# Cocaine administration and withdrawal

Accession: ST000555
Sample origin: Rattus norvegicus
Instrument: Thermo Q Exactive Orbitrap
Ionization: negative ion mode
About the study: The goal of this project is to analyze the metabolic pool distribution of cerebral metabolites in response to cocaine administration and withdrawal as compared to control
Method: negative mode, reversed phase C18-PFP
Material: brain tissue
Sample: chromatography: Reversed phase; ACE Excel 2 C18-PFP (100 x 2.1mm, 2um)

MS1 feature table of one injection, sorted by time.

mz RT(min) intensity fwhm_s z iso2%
226.1 0.61 1.0e4 2 - -
961.8 0.61 9.4e3 2 - -
85.1 0.61 8.9e3 3 - -
107.1 0.61 7.9e3 2 - -
612.6 0.61 7.5e3 2 - -
816.9 0.61 6.8e3 2 - -
827.7 0.61 6.1e3 2 - -
753.9 0.61 6.0e3 2 - -
173.1 0.61 5.8e3 5 - -
646.8 0.61 4.1e4 2 - -
843.0 0.61 4.0e4 3 1 23
652.9 0.61 4.0e4 2 1 -
581.9 0.61 3.8e4 2 1 -
193.1 0.61 3.7e4 2 - -
787.8 0.61 3.7e4 3 - -
983.8 0.61 3.7e4 2 1 -
764.8 0.61 3.7e4 2 - -
938.8 0.61 3.7e4 2 1 -
658.9 0.61 3.6e4 2 - -
604.0 0.61 3.4e4 2 - -
981.0 0.61 3.2e4 2 - -
830.0 0.61 2.6e4 2 - -
793.9 0.61 2.5e4 3 - -
591.9 0.61 2.4e4 4 - -
928.9 0.61 2.3e4 2 - -
872.1 0.61 1.7e4 2 - -
747.9 0.61 1.7e4 3 - -
836.9 0.61 1.7e4 2 - -
980.0 0.61 1.5e4 1 - -
707.3 0.61 1.4e4 2 - -
148.1 0.61 1.4e4 3 - -
990.5 0.61 1.1e4 2 - -
944.0 0.61 9.6e3 2 - -
603.2 0.61 8.6e3 3 - -
969.7 0.61 7.3e3 2 - -
849.8 0.62 4.1e4 2 - -
548.0 0.62 4.1e4 2 - -
302.2 0.62 4.0e4 3 - -
541.9 0.62 3.7e4 2 - -
477.9 0.62 2.3e4 2 - -
337.1 0.62 2.3e4 2 - -
308.2 0.62 2.0e4 2 - -
257.1 0.62 1.9e4 3 - -
176.1 0.62 1.3e4 4 - -
307.1 0.63 4.0e4 5 - -
516.0 0.63 2.7e4 6 - -
496.0 0.63 1.3e4 2 - -
750.0 0.63 9.8e3 2 - -
328.0 0.63 3.8e4 3 - -
364.1 0.63 2.3e4 5 - -
736.0 0.63 1.7e4 2 - -
208.0 0.64 3.5e4 4 - -
945.0 0.64 3.5e4 3 - -
768.9 0.64 3.3e4 6 - -
644.0 0.64 3.3e4 4 1 -
271.1 0.64 3.0e4 2 - -
217.0 0.64 3.0e4 3 - -
689.1 0.64 2.9e4 2 - -
790.9 0.64 2.8e4 1 - -
806.4 0.64 2.7e4 2 - -
556.0 0.64 2.6e4 4 - -
635.9 0.64 2.6e4 4 - -
880.2 0.64 2.5e4 2 1 -
229.0 0.64 2.5e4 2 - -
501.1 0.64 2.5e4 2 - -
230.1 0.64 2.4e4 3 - -
410.0 0.64 2.4e4 3 - -
449.0 0.64 2.3e4 5 - -
467.0 0.64 2.3e4 4 - -
934.1 0.64 2.2e4 3 - -
819.0 0.64 2.2e4 5 - -
492.0 0.64 2.1e4 5 - -
648.0 0.64 2.1e4 3 - -
950.7 0.64 2.0e4 5 1 -
198.1 0.64 2.0e4 4 - -
575.9 0.64 2.0e4 6 - -
688.0 0.64 2.0e4 3 - -
519.9 0.64 2.0e4 6 - -
448.0 0.64 2.0e4 3 - -
867.7 0.64 1.9e4 3 - -
288.1 0.64 1.9e4 5 - -
680.0 0.64 1.8e4 2 - -
812.8 0.64 1.8e4 4 - -
765.7 0.64 1.7e4 5 - -
729.0 0.64 1.7e4 2 - -
827.0 0.64 1.7e4 5 - -
550.0 0.64 1.7e4 2 - -
585.9 0.64 1.7e4 2 - -
479.1 0.64 1.7e4 4 - -
480.0 0.64 1.6e4 4 - -
704.9 0.64 1.5e4 3 - -
846.8 0.64 1.4e4 6 - -
598.0 0.65 4.1e4 2 - -
330.1 0.65 4.1e4 2 - -
382.1 0.65 3.9e4 4 - -
419.7 0.65 3.8e4 2 - -
292.0 0.65 3.7e4 2 - -
566.8 0.65 3.7e4 1 - -
429.8 0.65 3.6e4 2 - -
505.0 0.65 3.5e4 2 - -
928.3 0.65 3.4e4 4 - -
782.9 0.65 3.4e4 1 - -
884.9 0.65 3.4e4 1 - -
458.0 0.65 3.3e4 5 - -
613.9 0.65 3.3e4 3 - -
905.7 0.65 3.3e4 4 - -
339.1 0.65 3.1e4 3 - -
666.1 0.65 3.1e4 2 - -
611.6 0.65 3.0e4 2 - -
767.8 0.65 3.0e4 4 - -
851.0 0.65 2.9e4 4 1 -
287.0 0.65 2.9e4 4 - -
428.9 0.65 2.9e4 4 - -
525.8 0.65 2.9e4 3 - -
543.9 0.65 2.8e4 4 1 -
713.9 0.65 2.8e4 4 - -
893.0 0.65 2.8e4 3 1 -
814.8 0.65 2.8e4 4 1 -
582.9 0.65 2.8e4 3 - -
790.0 0.65 2.8e4 4 - -
894.9 0.65 2.7e4 3 - -
996.7 0.65 2.7e4 4 1 -
588.8 0.65 2.6e4 3 1 -
523.9 0.65 2.6e4 3 - -
510.0 0.65 2.5e4 2 - -
964.6 0.65 2.5e4 3 - -
423.8 0.65 2.5e4 3 - -
756.7 0.65 2.5e4 4 - -
729.9 0.65 2.5e4 4 - -
835.9 0.65 2.4e4 4 - -
830.8 0.65 2.4e4 4 - -
798.9 0.65 2.4e4 4 - -
291.1 0.65 2.4e4 3 - -
792.2 0.65 2.4e4 5 - -
485.0 0.65 2.4e4 4 - -
671.1 0.65 2.4e4 2 - -
497.9 0.65 2.4e4 4 - -
804.0 0.65 2.3e4 3 - -
523.0 0.65 2.3e4 5 - -
600.7 0.65 2.3e4 5 - -
959.7 0.65 2.2e4 2 - -
663.9 0.65 2.2e4 3 - -
771.0 0.65 2.1e4 4 - -
874.2 0.65 2.1e4 5 1 -
676.2 0.65 2.0e4 2 - -
553.0 0.65 2.0e4 4 - -
648.8 0.65 2.0e4 3 - -
466.0 0.65 2.0e4 3 - -
802.7 0.65 2.0e4 4 - -
350.0 0.65 2.0e4 2 - -
473.8 0.65 2.0e4 4 - -
821.0 0.65 2.0e4 4 - -
690.9 0.65 2.0e4 4 - -
480.9 0.65 1.9e4 2 - -
887.9 0.65 1.9e4 2 - -
619.9 0.65 1.9e4 2 - -
805.3 0.65 1.9e4 4 - -
985.5 0.65 1.8e4 6 - -
504.0 0.65 1.8e4 4 - -
670.0 0.65 1.8e4 3 - -
494.0 0.65 1.8e4 4 - -
434.0 0.65 1.8e4 2 - -
995.1 0.65 1.7e4 4 - -
871.2 0.65 1.7e4 4 - -
526.9 0.65 1.7e4 4 - -
777.1 0.65 1.7e4 3 - -
630.8 0.65 1.6e4 4 - -
641.0 0.65 1.6e4 4 - -
560.8 0.65 1.6e4 5 - -
823.8 0.65 1.5e4 3 - -
482.0 0.65 1.5e4 5 - -
772.6 0.65 1.5e4 4 - -
668.9 0.65 1.5e4 2 - -
979.0 0.65 1.4e4 5 - -
615.9 0.65 1.4e4 5 - -
252.1 0.65 4.1e4 3 - -
422.9 0.65 3.6e4 3 - -
431.9 0.65 3.6e4 4 - -
906.8 0.65 3.5e4 3 1 -
929.9 0.65 3.4e4 3 1 -
760.0 0.65 3.2e4 3 - -
285.1 0.65 3.2e4 3 - -
948.3 0.65 3.1e4 4 - -
981.9 0.65 3.0e4 3 - -
383.0 0.65 3.0e4 3 - -
955.6 0.65 3.0e4 3 1 -
909.8 0.65 2.9e4 2 1 -
953.7 0.65 2.9e4 3 - -
707.8 0.65 2.8e4 4 - -
284.0 0.65 2.7e4 2 - -
492.8 0.65 2.7e4 2 - -
541.1 0.65 2.7e4 4 - -
942.9 0.65 2.7e4 2 1 -
438.9 0.65 2.6e4 3 - -
473.2 0.65 2.6e4 4 - -
798.3 0.65 2.6e4 3 - -
551.1 0.65 2.5e4 2 - -
627.3 0.65 2.5e4 3 - -
439.9 0.65 2.5e4 4 - -
637.9 0.65 2.5e4 2 - -
922.7 0.65 2.4e4 4 - -
223.2 0.65 2.3e4 4 - -
416.1 0.65 2.3e4 4 - -
814.1 0.65 2.3e4 4 - -
483.0 0.65 2.3e4 4 - -
499.9 0.65 2.3e4 2 - -
749.5 0.65 2.3e4 3 - -
406.9 0.65 2.2e4 4 - -
952.7 0.65 2.2e4 6 - -
639.8 0.65 2.2e4 4 - -
682.0 0.65 2.1e4 4 - -
816.6 0.65 2.1e4 3 - -
558.8 0.65 2.0e4 4 - -
898.7 0.65 2.0e4 5 - -
932.1 0.65 2.0e4 4 - -
162.9 0.65 1.9e4 3 - -
695.0 0.65 1.9e4 4 - -
483.9 0.65 1.8e4 6 - -
918.7 0.65 1.8e4 4 - -
529.8 0.65 1.7e4 5 - -
535.9 0.65 1.7e4 3 - -
873.3 0.65 1.7e4 4 - -
912.8 0.65 1.7e4 5 - -
447.1 0.65 1.7e4 3 - -
677.8 0.65 1.6e4 4 - -
571.6 0.65 1.6e4 3 - -
685.9 0.65 1.6e4 4 - -
425.8 0.65 1.5e4 3 - -
829.0 0.65 1.5e4 3 - -
654.8 0.65 1.4e4 3 - -
808.1 0.65 1.3e4 4 - -
532.8 0.65 1.3e4 4 - -
203.0 0.65 1.3e4 6 - -
495.0 0.65 1.2e4 6 - -
631.9 0.65 1.1e4 6 - -
743.2 0.65 1.1e4 4 - -
393.1 0.66 3.8e4 3 - -
852.9 0.66 3.5e4 3 1 -
270.1 0.66 3.4e4 2 - -
856.3 0.66 3.0e4 4 - -
371.0 0.66 2.9e4 4 - -
201.0 0.66 2.7e4 4 - -
687.0 0.66 2.3e4 2 - -
812.0 0.66 2.3e4 4 - -
865.0 0.66 2.1e4 4 - -
407.9 0.66 2.0e4 4 - -
684.9 0.66 2.0e4 5 - -
976.2 0.66 2.0e4 4 - -
891.7 0.66 1.9e4 3 - -
679.1 0.66 1.9e4 2 - -
732.9 0.66 1.9e4 5 - -
595.9 0.66 1.8e4 3 - -
833.9 0.66 1.8e4 3 - -
485.9 0.66 1.7e4 4 - -
396.1 0.66 1.6e4 4 - -
450.0 0.66 1.6e4 3 - -
727.8 0.66 1.6e4 4 - -
417.1 0.66 1.6e4 4 - -
554.0 0.66 1.5e4 4 - -
791.3 0.66 1.5e4 3 - -
384.1 0.66 1.5e4 3 - -
989.0 0.66 1.4e4 4 - -
612.1 0.66 1.3e4 5 - -
442.0 0.67 3.4e4 2 - -
157.0 0.67 3.3e4 2 - -
225.1 0.67 3.1e4 2 - -
435.0 0.67 2.8e4 4 - -
769.9 0.67 2.6e4 4 - -
725.0 0.67 2.5e4 2 1 -
116.0 0.67 2.5e4 2 - -
623.9 0.67 2.3e4 3 1 -
621.9 0.67 2.3e4 3 1 -
438.0 0.67 2.3e4 3 - -
389.9 0.67 2.2e4 3 - -
785.0 0.67 2.1e4 5 - -
579.9 0.67 2.1e4 3 - -
915.5 0.67 2.0e4 3 - -
522.0 0.67 2.0e4 5 - -
763.6 0.67 2.0e4 4 - -
159.0 0.67 2.0e4 6 - -
641.8 0.67 1.9e4 4 - -
517.0 0.67 1.9e4 4 - -
175.1 0.67 1.9e4 2 - -
965.8 0.67 1.9e4 2 - -
612.9 0.67 1.9e4 4 - -
528.0 0.67 1.9e4 4 - -
831.9 0.67 1.9e4 2 - -
458.9 0.67 1.8e4 4 - -
774.7 0.67 1.8e4 6 - -
722.0 0.67 1.7e4 6 - -
973.0 0.67 1.7e4 2 - -
228.3 0.67 1.7e4 5 - -
498.9 0.67 1.7e4 3 - -
231.2 0.67 1.7e4 2 - -
836.5 0.67 1.6e4 2 - -
170.2 0.67 1.4e4 2 - -
222.1 0.67 4.1e4 3 - -
709.7 0.67 3.1e4 5 - -
269.0 0.67 2.8e4 4 - -
250.1 0.67 2.4e4 4 - -
266.2 0.67 2.4e4 5 - -
303.3 0.67 2.3e4 2 - -
277.0 0.67 2.1e4 2 - -
569.6 0.67 1.9e4 2 - -
596.7 0.67 1.9e4 5 - -
577.8 0.67 1.9e4 2 - -
840.7 0.67 1.8e4 3 - -
869.6 0.67 1.7e4 2 - -
741.9 0.67 1.6e4 6 - -
614.9 0.67 1.6e4 5 - -
539.0 0.67 1.6e4 3 - -
754.0 0.67 1.5e4 3 - -
755.8 0.67 1.5e4 2 - -
147.1 0.67 1.4e4 2 - -
85.1 0.67 1.2e4 2 - -
321.1 0.68 3.8e4 3 - -
411.0 0.68 3.5e4 3 - -
218.9 0.68 2.6e4 2 - -
549.0 0.68 2.5e4 2 - -
274.1 0.68 2.1e4 2 - -
151.1 0.68 2.0e4 2 - -
278.3 0.68 2.0e4 2 - -
584.9 0.68 1.9e4 5 - -
369.3 0.68 1.9e4 2 - -
728.6 0.68 1.9e4 2 - -
554.8 0.68 1.6e4 2 - -
264.1 0.68 1.5e4 2 - -
545.3 0.68 1.4e4 2 - -
603.0 0.68 1.3e4 1 - -
704.5 0.68 1.2e4 3 - -
562.9 0.69 3.8e4 2 - -
363.0 0.69 3.6e4 2 - -
432.9 0.69 3.1e4 4 - -
590.9 0.69 2.9e4 2 - -
758.7 0.69 2.5e4 7 - -
875.6 0.69 2.5e4 6 - -
787.1 0.69 2.4e4 4 - -
370.0 0.69 2.1e4 4 - -
340.1 0.69 2.1e4 4 - -
528.8 0.69 1.8e4 2 - -
901.9 0.69 1.7e4 2 - -
872.8 0.69 1.7e4 3 - -
978.0 0.69 1.3e4 2 - -
961.6 0.69 1.3e4 3 - -
251.0 0.69 3.8e4 5 - -
578.9 0.69 3.5e4 4 - -
539.9 0.69 2.6e4 5 - -
730.8 0.69 2.6e4 2 - -
205.0 0.69 2.4e4 4 - -
542.7 0.69 2.2e4 3 - -
568.9 0.69 1.9e4 2 - -
720.9 0.69 1.7e4 3 - -
699.8 0.69 1.1e4 2 - -
882.5 0.70 3.4e4 3 - -
888.7 0.70 2.4e4 7 - -
905.9 0.70 1.7e4 2 - -
691.9 0.70 1.6e4 2 - -
923.5 0.70 1.4e4 3 - -
705.0 0.70 1.2e4 3 - -
470.2 0.70 1.0e4 2 - -
859.7 0.70 8.9e3 2 - -
934.3 0.70 7.5e3 1 - -
546.9 0.71 3.8e4 2 - -
669.6 0.71 3.2e4 4 - -
281.1 0.71 1.5e4 5 - -
501.2 0.71 1.1e4 2 - -
846.1 0.71 9.6e3 3 - -
192.1 0.71 7.2e3 2 - -
355.1 0.71 2.1e4 5 - -
531.1 0.71 1.5e4 3 - -
219.4 0.71 8.4e3 5 - -
321.9 0.72 2.6e4 3 - -
206.1 0.72 1.1e4 2 - -
697.1 0.72 9.1e3 3 - -
856.8 0.72 8.8e3 2 - -
362.1 0.72 6.8e3 3 - -
613.1 0.72 6.4e3 2 - -
292.2 0.72 5.8e3 2 - -
221.1 0.73 2.4e4 8 - -
689.0 0.73 1.1e4 3 - -
353.3 0.73 7.0e3 3 - -
538.3 0.73 6.6e3 3 - -
439.0 0.73 1.1e4 2 - -
440.3 0.73 8.6e3 4 - -
202.0 0.73 7.1e3 5 - -
456.1 0.73 6.9e3 2 - -
529.2 0.73 6.4e3 3 - -
441.0 0.74 3.2e4 2 1 -
561.9 0.74 3.0e4 3 - -
220.0 0.74 2.6e4 5 - -
100.0 0.74 2.1e4 3 - -
845.0 0.74 1.9e4 3 1 -
365.1 0.74 1.7e4 4 - -
394.1 0.74 1.7e4 3 - -
142.1 0.74 9.4e3 2 - -
283.2 0.74 9.2e3 3 - -
188.1 0.74 5.9e3 5 - -
159.1 0.75 2.5e4 2 - -
316.2 0.75 2.1e4 4 1 -
380.1 0.75 1.4e4 3 1 -
